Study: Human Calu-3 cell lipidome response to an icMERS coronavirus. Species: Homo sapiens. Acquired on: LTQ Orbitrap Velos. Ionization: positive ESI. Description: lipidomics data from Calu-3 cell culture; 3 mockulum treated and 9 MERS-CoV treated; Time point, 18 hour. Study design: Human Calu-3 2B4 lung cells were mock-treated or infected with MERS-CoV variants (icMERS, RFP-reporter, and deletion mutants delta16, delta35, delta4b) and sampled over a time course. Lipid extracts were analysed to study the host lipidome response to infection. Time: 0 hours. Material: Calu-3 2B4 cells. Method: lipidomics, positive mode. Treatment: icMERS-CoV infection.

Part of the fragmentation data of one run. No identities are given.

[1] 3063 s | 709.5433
[183.991: 100 | 185.000: 37 | 186.012: 23]

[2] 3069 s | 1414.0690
[706.646: 83 | 707.578: 100 | 708.537: 21 | 720.603: 12 | 721.606: 14 | 722.609: 4 | 889.607: 4 | 890.617: 6 | 1354.028: 4]

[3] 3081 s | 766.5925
[146.982: 38 | 184.073: 100 | 185.077: 8 | 186.077: 4 | 338.277: 3 | 561.487: 19 | 583.469: 62 | 625.510: 22 | 668.459: 22 | 707.460: 39]

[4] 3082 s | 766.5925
[184.095: 7 | 583.627: 15 | 623.719: 4 | 624.717: 5 | 625.630: 49 | 668.590: 15 | 707.552: 100 | 708.620: 43 | 748.659: 4 | 749.571: 5]

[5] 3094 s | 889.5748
[170.972: 16 | 184.073: 93 | 214.210: 14 | 271.241: 40 | 289.252: 100 | 317.062: 69 | 335.072: 32 | 341.304: 46 | 345.279: 82 | 363.285: 24 | 477.455: 13 | 481.860: 17 | 487.016: 16 | 610.525: 18 | 621.848: 17 | 629.549: 95 | 682.769: 15 | 718.808: 19 | 726.581: 47]

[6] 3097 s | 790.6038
[184.024: 14 | 603.682: 5 | 604.697: 6 | 605.658: 58 | 649.623: 35 | 692.582: 7 | 731.767: 4 | 732.661: 100]

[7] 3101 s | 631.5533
[130.999: 7 | 145.014: 11 | 147.027: 7 | 149.051: 6 | 159.052: 10 | 161.050: 8 | 163.068: 18 | 164.068: 8 | 173.068: 10 | 174.049: 7 | 175.058: 12 | 177.084: 7 | 187.103: 7 | 189.079: 11 | 201.100: 8 | 202.092: 6 | 203.131: 8 | 215.191: 8 | 267.211: 17 | 268.216: 15 | 271.223: 15 | 272.216: 15 | 289.244: 22 | 290.325: 21 | 291.295: 6 | 327.259: 8 | 328.278: 9 | 341.296: 10 | 342.342: 11 | 345.292: 63 | 346.300: 100 | 347.290: 22 | 556.594: 18 | 557.566: 8 | 574.601: 10 | 613.591: 9]

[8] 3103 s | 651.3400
[277.306: 11 | 295.220: 100 | 321.983: 55 | 341.269: 11 | 595.459: 3 | 632.479: 5 | 633.614: 29 | 634.330: 82]

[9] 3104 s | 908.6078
[282.962: 26 | 286.979: 4 | 364.288: 7 | 586.505: 12 | 627.562: 9 | 629.626: 21 | 630.654: 6 | 649.602: 100 | 651.622: 7 | 722.560: 41 | 723.342: 4 | 754.753: 4 | 846.693: 5 | 850.703: 9 | 890.026: 4 | 890.834: 14 | 891.629: 8]

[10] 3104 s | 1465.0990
[732.795: 100 | 733.596: 75 | 734.513: 8 | 746.679: 11 | 747.645: 12 | 915.731: 4 | 916.700: 5 | 1406.032: 4]

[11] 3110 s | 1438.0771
[706.630: 91 | 720.671: 14 | 732.635: 100 | 746.671: 15 | 889.651: 5 | 915.693: 7 | 1379.132: 5]

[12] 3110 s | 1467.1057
[98.984: 4 | 125.000: 12 | 184.073: 100 | 185.077: 19 | 186.077: 8]

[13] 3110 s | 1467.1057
[732.689: 43 | 733.665: 100 | 734.616: 97 | 735.597: 39 | 746.663: 5 | 747.658: 15 | 748.650: 14 | 749.645: 6 | 916.690: 6 | 917.707: 7 | 918.693: 3 | 1408.091: 7]

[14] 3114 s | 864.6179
[522.702: 6 | 540.562: 55 | 653.587: 42 | 679.602: 42 | 681.704: 3 | 702.745: 10 | 754.557: 5 | 763.671: 7 | 805.727: 4 | 806.649: 100 | 846.821: 12 | 847.740: 4]

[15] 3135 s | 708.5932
[184.073: 100 | 185.077: 34 | 186.077: 23]

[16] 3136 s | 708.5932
[183.995: 100 | 185.019: 36 | 186.014: 21 | 690.633: 4]

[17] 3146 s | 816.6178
[184.058: 25 | 629.621: 17 | 630.638: 14 | 631.613: 100 | 633.573: 10 | 675.655: 5 | 718.519: 30 | 756.538: 9 | 757.524: 60 | 758.645: 38 | 798.694: 9 | 799.623: 14]

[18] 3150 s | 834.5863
[183.982: 100 | 184.997: 23 | 185.957: 8 | 207.911: 5 | 627.591: 7 | 649.563: 28 | 736.645: 3 | 747.517: 12]

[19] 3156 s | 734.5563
[183.996: 100 | 184.994: 29 | 185.993: 10]

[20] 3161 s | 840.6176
[629.687: 6 | 653.596: 10 | 654.647: 17 | 655.593: 100 | 755.646: 3 | 780.725: 3 | 781.609: 3 | 782.607: 74 | 822.532: 5]

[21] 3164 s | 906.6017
[308.016: 11 | 341.231: 4 | 429.146: 7 | 478.438: 9 | 526.361: 53 | 527.330: 11 | 528.407: 4 | 590.254: 7 | 599.501: 4 | 602.355: 7 | 622.254: 4 | 649.450: 3 | 650.286: 28 | 651.317: 6 | 696.559: 4 | 783.646: 4 | 819.386: 4 | 844.516: 4 | 846.500: 100 | 847.632: 27 | 848.676: 6 | 871.845: 3 | 888.606: 19 | 889.630: 13]

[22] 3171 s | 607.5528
[135.033: 10 | 136.008: 4 | 137.028: 7 | 138.139: 4 | 149.030: 7 | 150.159: 4 | 151.091: 8 | 152.086: 5 | 163.080: 7 | 164.090: 4 | 165.095: 7 | 166.215: 4 | 247.228: 21 | 248.212: 19 | 249.229: 9 | 265.254: 94 | 266.258: 100 | 267.250: 49 | 268.276: 35 | 269.325: 5 | 304.365: 4 | 321.306: 21 | 322.308: 28 | 323.378: 7 | 324.283: 5 | 325.357: 4 | 532.627: 28 | 533.636: 12 | 550.530: 7]

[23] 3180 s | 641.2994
[249.226: 6 | 267.254: 75 | 340.005: 34 | 622.973: 6 | 624.254: 100]

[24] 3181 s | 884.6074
[184.139: 4 | 310.047: 7 | 476.308: 3 | 478.470: 19 | 479.458: 5 | 481.444: 3 | 502.372: 30 | 503.435: 13 | 504.406: 6 | 604.345: 8 | 605.643: 7 | 627.550: 6 | 628.415: 29 | 629.395: 4 | 630.344: 4 | 690.691: 3 | 699.745: 10 | 758.685: 5 | 824.539: 100 | 825.637: 18 | 866.804: 15 | 867.902: 7]

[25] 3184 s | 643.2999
[267.280: 41 | 268.224: 12 | 269.218: 15 | 339.964: 5 | 341.147: 5 | 341.994: 15 | 359.350: 3 | 624.417: 6 | 626.120: 100]

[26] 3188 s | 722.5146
[184.060: 28 | 185.026: 6 | 359.311: 34 | 364.303: 100 | 597.577: 9 | 598.562: 6 | 704.620: 15]

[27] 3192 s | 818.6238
[183.985: 72 | 461.468: 4 | 464.444: 3 | 536.116: 4 | 548.348: 3 | 550.171: 4 | 562.401: 6 | 605.643: 7 | 606.634: 25 | 607.679: 52 | 611.635: 4 | 619.679: 9 | 632.899: 10 | 633.658: 87 | 635.660: 23 | 636.566: 5 | 649.604: 28 | 656.253: 6 | 677.787: 16 | 699.529: 4 | 720.561: 11 | 731.594: 8 | 744.697: 4 | 749.482: 3 | 755.786: 4 | 758.512: 20 | 759.638: 100 | 760.730: 44 | 762.158: 5 | 775.615: 4 | 776.632: 3 | 780.766: 11 | 781.860: 3 | 800.769: 27 | 801.657: 10]

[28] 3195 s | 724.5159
[183.962: 8 | 185.049: 4 | 186.074: 3 | 267.186: 3 | 359.228: 22 | 360.244: 36 | 361.243: 21 | 364.248: 83 | 365.237: 100 | 366.217: 45 | 599.510: 6 | 705.527: 20 | 706.541: 34]

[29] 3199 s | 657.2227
[237.022: 13 | 238.026: 7 | 607.344: 11 | 608.200: 100]

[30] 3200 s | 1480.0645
[559.687: 4 | 650.759: 4 | 720.637: 44 | 721.700: 83 | 722.677: 66 | 723.742: 37 | 733.769: 4 | 734.972: 6 | 735.803: 10 | 736.738: 9 | 737.762: 6 | 758.782: 47 | 759.702: 77 | 760.714: 100 | 761.670: 55 | 772.773: 5 | 773.748: 7 | 774.767: 18 | 775.773: 7 | 790.811: 3 | 791.724: 3 | 846.742: 5 | 904.872: 4 | 905.714: 8 | 943.973: 4 | 944.828: 3 | 1102.019: 8 | 1422.287: 10]

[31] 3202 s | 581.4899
[131.048: 3 | 134.986: 4 | 158.994: 4 | 171.127: 4 | 183.048: 4 | 185.090: 7 | 187.153: 3 | 195.118: 3 | 197.047: 4 | 199.130: 6 | 201.124: 5 | 239.161: 4 | 241.222: 3 | 261.225: 5 | 265.193: 5 | 267.223: 13 | 269.160: 4 | 277.267: 5 | 279.254: 100 | 283.197: 12 | 285.197: 4 | 479.535: 3 | 489.534: 9 | 507.454: 5 | 523.600: 5 | 545.581: 5 | 562.807: 4 | 563.516: 34 | 564.584: 7]

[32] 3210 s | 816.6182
[183.978: 10 | 603.701: 3 | 605.622: 100 | 617.666: 4 | 629.620: 10 | 630.720: 16 | 631.637: 86 | 675.619: 13 | 718.654: 15 | 756.517: 5 | 757.594: 30 | 758.654: 23 | 798.741: 7 | 799.681: 6]

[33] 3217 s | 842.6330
[183.937: 58 | 341.292: 4 | 342.311: 3 | 560.299: 6 | 631.653: 4 | 655.626: 17 | 656.625: 18 | 657.603: 100 | 659.522: 5 | 782.579: 8 | 783.573: 21 | 784.634: 70 | 824.521: 10 | 825.730: 3]

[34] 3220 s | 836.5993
[184.015: 44 | 185.002: 11 | 186.072: 4 | 651.636: 100 | 749.596: 3]

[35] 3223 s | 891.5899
[583.399: 7 | 607.465: 11 | 631.693: 100 | 707.839: 3 | 708.576: 5 | 709.501: 4 | 806.661: 35 | 808.623: 4 | 809.819: 12 | 831.580: 7 | 832.442: 9 | 833.758: 10 | 855.838: 4 | 873.699: 18]

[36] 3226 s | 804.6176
[146.982: 19 | 184.073: 100 | 599.501: 10 | 605.549: 17 | 621.484: 67 | 745.477: 25]

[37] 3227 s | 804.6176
[183.974: 8 | 605.587: 78 | 619.634: 5 | 621.527: 15 | 649.566: 7 | 744.764: 8 | 745.568: 99 | 746.616: 100 | 786.629: 3]

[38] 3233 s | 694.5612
[125.000: 5 | 184.073: 100 | 185.077: 27 | 186.077: 11]

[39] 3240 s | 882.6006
[184.075: 7 | 255.255: 8 | 256.193: 8 | 283.222: 20 | 284.318: 7 | 285.238: 7 | 308.067: 11 | 311.371: 7 | 312.380: 8 | 478.385: 16 | 497.221: 5 | 502.504: 34 | 503.542: 8 | 504.447: 25 | 577.662: 5 | 600.451: 19 | 601.572: 7 | 602.549: 9 | 626.439: 19 | 683.829: 6 | 697.788: 7 | 699.670: 13 | 701.534: 5 | 763.653: 10 | 782.880: 5 | 795.634: 76 | 796.685: 22 | 800.721: 6 | 819.793: 8 | 821.620: 5 | 822.630: 100 | 823.660: 61 | 824.685: 14 | 848.533: 5 | 864.237: 7 | 864.871: 18]

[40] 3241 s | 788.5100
[183.991: 8 | 603.595: 43 | 647.562: 97 | 665.572: 6 | 745.487: 100]
